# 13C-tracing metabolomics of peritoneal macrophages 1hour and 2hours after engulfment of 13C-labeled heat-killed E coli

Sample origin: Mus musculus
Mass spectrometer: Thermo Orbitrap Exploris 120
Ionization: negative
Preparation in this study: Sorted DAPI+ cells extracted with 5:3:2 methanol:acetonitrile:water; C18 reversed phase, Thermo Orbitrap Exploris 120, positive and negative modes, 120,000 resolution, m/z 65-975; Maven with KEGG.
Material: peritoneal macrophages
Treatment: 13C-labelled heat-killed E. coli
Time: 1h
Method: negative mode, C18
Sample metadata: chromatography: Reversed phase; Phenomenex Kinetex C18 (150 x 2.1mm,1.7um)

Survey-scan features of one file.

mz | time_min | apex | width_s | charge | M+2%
764.523 | 2.13 | 1.1e5 | 3 | - | -
867.595 | 2.13 | 1.0e5 | 2 | - | -
194.082 | 2.13 | 2.5e5 | 2 | - | -
844.490 | 2.13 | 1.7e5 | 2 | - | -
343.177 | 2.13 | 1.3e5 | 2 | - | -
385.171 | 2.13 | 1.2e5 | 9 | - | -
199.170 | 2.13 | 1.2e5 | 2 | - | -
289.087 | 2.13 | 1.2e5 | 2 | - | -
371.226 | 2.13 | 1.1e5 | 2 | - | -
185.082 | 2.13 | 8.1e4 | 3 | - | -
257.212 | 2.14 | 5.9e5 | 2 | - | -
740.538 | 2.14 | 1.7e5 | 5 | - | -
138.890 | 2.14 | 1.1e5 | 7 | - | -
147.019 | 2.14 | 9.4e4 | 2 | - | -
335.223 | 2.14 | 4.1e5 | 2 | - | -
524.278 | 2.14 | 2.6e5 | 3 | - | -
368.218 | 2.14 | 2.0e5 | 2 | - | -
94.925 | 2.14 | 1.5e5 | 5 | - | -
327.218 | 2.14 | 1.4e5 | 2 | - | -
91.305 | 2.14 | 1.2e5 | 3 | - | -
379.235 | 2.14 | 1.0e5 | 2 | - | -
523.217 | 2.15 | 2.8e5 | 4 | - | -
439.256 | 2.15 | 2.5e5 | 8 | - | -
864.576 | 2.15 | 2.2e5 | 8 | - | -
858.679 | 2.15 | 2.0e5 | 2 | - | -
528.255 | 2.15 | 1.7e5 | 3 | - | -
431.177 | 2.15 | 1.5e5 | 7 | - | -
761.517 | 2.15 | 1.5e5 | 2 | - | -
228.991 | 2.15 | 1.2e5 | 16 | - | -
409.271 | 2.15 | 9.8e4 | 4 | - | -
613.400 | 2.15 | 9.2e4 | 4 | - | -
253.144 | 2.15 | 2.5e5 | 3 | - | -
406.307 | 2.15 | 1.4e5 | 2 | - | -
480.119 | 2.15 | 1.1e5 | 3 | - | -
125.900 | 2.15 | 8.9e4 | 3 | - | -
476.278 | 2.15 | 2.5e5 | 2 | - | -
510.263 | 2.15 | 1.6e5 | 6 | - | -
160.038 | 2.15 | 1.4e5 | 2 | - | -
391.270 | 2.15 | 1.1e5 | 8 | - | -
76.300 | 2.15 | 9.6e4 | 2 | - | -
93.001 | 2.15 | 9.5e4 | 2 | - | -
372.140 | 2.15 | 9.3e4 | 2 | - | -
375.278 | 2.16 | 6.4e5 | 8 | - | -
731.568 | 2.16 | 2.8e5 | 1 | - | -
413.197 | 2.16 | 1.9e5 | 2 | - | -
378.250 | 2.16 | 1.7e5 | 2 | - | -
531.248 | 2.16 | 1.7e5 | 10 | - | -
759.618 | 2.16 | 1.6e5 | 1 | - | -
829.579 | 2.16 | 1.5e5 | 10 | - | -
837.547 | 2.16 | 1.3e5 | 7 | - | -
426.877 | 2.16 | 5.5e5 | 1 | - | -
83.050 | 2.16 | 5.0e5 | 1 | - | -
432.868 | 2.16 | 3.2e5 | 1 | - | -
311.223 | 2.16 | 3.1e5 | 8 | - | -
316.908 | 2.16 | 3.1e5 | 1 | - | -
476.876 | 2.16 | 3.0e5 | 1 | - | -
127.040 | 2.16 | 3.0e5 | 2 | - | -
318.905 | 2.16 | 2.8e5 | 2 | - | -
308.198 | 2.16 | 2.8e5 | 3 | - | -
472.882 | 2.16 | 2.8e5 | 2 | - | -
665.449 | 2.16 | 2.6e5 | 2 | - | -
623.347 | 2.16 | 2.5e5 | 1 | - | -
466.848 | 2.16 | 2.3e5 | 2 | - | -
65.275 | 2.16 | 2.3e5 | 1 | - | -
361.242 | 2.16 | 2.3e5 | 8 | - | -
444.142 | 2.16 | 2.1e5 | 5 | - | -
165.019 | 2.16 | 1.7e5 | 5 | - | -
503.163 | 2.16 | 1.7e5 | 13 | - | -
474.879 | 2.17 | 3.9e5 | 2 | - | -
368.219 | 2.17 | 3.4e5 | 6 | - | -
183.139 | 2.17 | 2.6e5 | 5 | - | -
790.539 | 2.17 | 2.1e5 | 2 | - | -
281.249 | 2.17 | 1.9e5 | 7 | - | -
385.171 | 2.17 | 1.6e5 | 4 | - | -
490.892 | 2.17 | 1.5e5 | 2 | - | -
385.154 | 2.17 | 1.3e5 | 5 | - | -
389.263 | 2.17 | 1.2e5 | 4 | - | -
402.142 | 2.17 | 1.2e5 | 2 | - | -
243.197 | 2.17 | 6.8e5 | 2 | - | -
455.268 | 2.17 | 4.7e5 | 15 | - | -
403.252 | 2.17 | 3.9e5 | 18 | - | -
299.045 | 2.17 | 1.7e5 | 2 | - | -
367.272 | 2.17 | 1.5e5 | 3 | - | -
511.258 | 2.17 | 1.3e5 | 3 | - | -
240.077 | 2.17 | 1.1e5 | 4 | - | -
375.309 | 2.18 | 6.8e5 | 3 | - | -
91.022 | 2.18 | 6.0e5 | 1 | - | -
225.150 | 2.18 | 5.8e5 | 2 | 1 | -
297.047 | 2.18 | 3.1e5 | 2 | - | -
481.115 | 2.18 | 2.1e5 | 15 | - | -
87.801 | 2.18 | 1.3e5 | 11 | - | -
429.162 | 2.18 | 1.1e5 | 2 | - | -
314.078 | 2.18 | 5.9e5 | 1 | - | -
93.824 | 2.18 | 3.3e5 | 4 | - | -
828.576 | 2.18 | 3.1e5 | 4 | - | -
404.328 | 2.18 | 2.1e5 | 13 | - | -
793.557 | 2.18 | 1.1e5 | 2 | - | -
413.166 | 2.19 | 5.6e5 | 11 | - | -
537.310 | 2.19 | 1.5e5 | 2 | - | -
443.178 | 2.19 | 1.4e5 | 3 | - | -
134.865 | 2.19 | 1.1e5 | 4 | - | -
645.532 | 2.19 | 3.6e5 | 2 | - | -
579.412 | 2.19 | 3.1e5 | 1 | - | -
325.239 | 2.19 | 2.2e5 | 2 | - | -
348.266 | 2.19 | 2.1e5 | 10 | - | -
611.037 | 2.19 | 1.4e5 | 2 | - | -
521.398 | 2.20 | 6.5e5 | 12 | - | -
307.201 | 2.20 | 5.3e5 | 5 | - | -
417.268 | 2.20 | 3.8e5 | 15 | - | -
457.212 | 2.20 | 2.6e5 | 10 | - | -
501.220 | 2.20 | 2.3e5 | 6 | - | -
395.239 | 2.20 | 2.2e5 | 18 | - | -
734.534 | 2.20 | 2.1e5 | 2 | - | -
423.145 | 2.20 | 2.0e5 | 15 | - | -
367.254 | 2.20 | 1.5e5 | 3 | - | -
552.365 | 2.20 | 1.3e5 | 3 | - | -
76.300 | 2.20 | 1.2e5 | 4 | - | -
516.391 | 2.20 | 1.1e5 | 4 | - | -
339.236 | 2.20 | 3.5e5 | 9 | - | -
378.301 | 2.20 | 3.5e5 | 7 | - | -
439.183 | 2.20 | 1.8e5 | 5 | - | -
216.854 | 2.20 | 1.7e5 | 3 | - | -
97.579 | 2.20 | 1.5e5 | 4 | - | -
507.190 | 2.20 | 1.1e5 | 3 | - | -
427.182 | 2.20 | 4.8e5 | 11 | - | -
469.293 | 2.20 | 4.6e5 | 8 | - | -
367.269 | 2.20 | 4.2e5 | 3 | - | -
363.185 | 2.20 | 4.2e5 | 7 | - | -
821.546 | 2.20 | 3.1e5 | 6 | - | -
373.278 | 2.20 | 2.8e5 | 1 | - | -
843.595 | 2.20 | 2.6e5 | 9 | - | -
804.612 | 2.20 | 2.3e5 | 3 | - | -
593.390 | 2.20 | 2.3e5 | 7 | - | -
427.201 | 2.20 | 2.3e5 | 8 | - | -
613.399 | 2.20 | 1.6e5 | 3 | - | -
586.532 | 2.20 | 1.5e5 | 2 | - | -
612.331 | 2.20 | 1.2e5 | 3 | - | -
91.305 | 2.20 | 1.2e5 | 5 | - | -
289.165 | 2.20 | 1.1e5 | 3 | - | -
528.273 | 2.21 | 5.6e5 | 2 | - | -
343.228 | 2.21 | 2.9e5 | 1 | - | -
161.022 | 2.21 | 2.0e5 | 1 | - | -
421.157 | 2.21 | 1.7e5 | 5 | - | -
213.186 | 2.21 | 1.5e5 | 2 | - | -
390.334 | 2.21 | 1.4e5 | 2 | - | -
597.368 | 2.21 | 5.7e5 | 13 | - | -
547.422 | 2.21 | 3.8e5 | 11 | - | -
545.264 | 2.21 | 2.2e5 | 6 | - | -
467.276 | 2.21 | 1.8e5 | 7 | - | -
283.228 | 2.21 | 1.7e5 | 4 | - | -
227.202 | 2.21 | 1.6e5 | 15 | - | -
295.228 | 2.22 | 4.4e5 | 1 | - | -
331.284 | 2.22 | 2.3e5 | 14 | - | -
297.280 | 2.22 | 1.7e5 | 3 | - | -
653.358 | 2.22 | 6.1e5 | 7 | - | -
580.360 | 2.22 | 4.8e5 | 11 | - | -
381.195 | 2.22 | 4.7e5 | 5 | - | -
779.590 | 2.22 | 4.6e5 | 7 | 1 | -
422.152 | 2.22 | 3.4e5 | 2 | - | -
387.294 | 2.22 | 3.3e5 | 8 | - | -
455.276 | 2.22 | 2.9e5 | 9 | - | -
464.279 | 2.22 | 2.6e5 | 2 | - | -
866.591 | 2.22 | 2.4e5 | 7 | - | -
470.286 | 2.22 | 2.4e5 | 12 | - | -
515.235 | 2.22 | 2.2e5 | 8 | - | -
795.533 | 2.22 | 1.8e5 | 6 | - | -
461.349 | 2.22 | 1.7e5 | 9 | - | -
97.579 | 2.22 | 1.7e5 | 1 | - | -
448.239 | 2.22 | 1.6e5 | 3 | - | -
764.556 | 2.22 | 1.4e5 | 2 | - | -
702.597 | 2.23 | 5.6e5 | 11 | 1 | -
677.449 | 2.23 | 4.0e5 | 8 | - | -
343.267 | 2.23 | 3.8e5 | 11 | - | -
405.286 | 2.23 | 3.2e5 | 9 | - | -
592.364 | 2.23 | 2.3e5 | 2 | - | -
392.292 | 2.23 | 2.1e5 | 14 | - | -
211.127 | 2.23 | 2.0e5 | 4 | - | -
872.694 | 2.23 | 1.9e5 | 8 | - | -
531.248 | 2.23 | 1.9e5 | 2 | - | -
848.650 | 2.23 | 1.8e5 | 2 | - | -
237.099 | 2.23 | 1.8e5 | 3 | - | -
673.965 | 2.23 | 1.8e5 | 2 | - | -
594.376 | 2.23 | 6.4e5 | 15 | - | -
527.253 | 2.23 | 5.1e5 | 6 | - | -
762.529 | 2.23 | 2.4e5 | 1 | - | -
475.382 | 2.23 | 2.2e5 | 4 | - | -
468.234 | 2.23 | 2.0e5 | 5 | - | -
112.999 | 2.23 | 1.1e5 | 4 | - | -
688.581 | 2.24 | 5.0e5 | 9 | - | -
654.360 | 2.24 | 3.0e5 | 7 | - | -
548.425 | 2.24 | 1.4e5 | 2 | - | -
569.282 | 2.24 | 1.3e5 | 1 | - | -
535.413 | 2.24 | 6.6e5 | 9 | - | -
405.304 | 2.24 | 6.4e5 | 12 | - | -
433.167 | 2.24 | 5.5e5 | 8 | - | -
330.292 | 2.24 | 3.1e5 | 13 | - | -
513.238 | 2.24 | 2.9e5 | 12 | - | -
843.988 | 2.24 | 2.7e5 | 4 | - | -
819.551 | 2.24 | 2.4e5 | 12 | - | -
348.203 | 2.24 | 2.1e5 | 9 | - | -
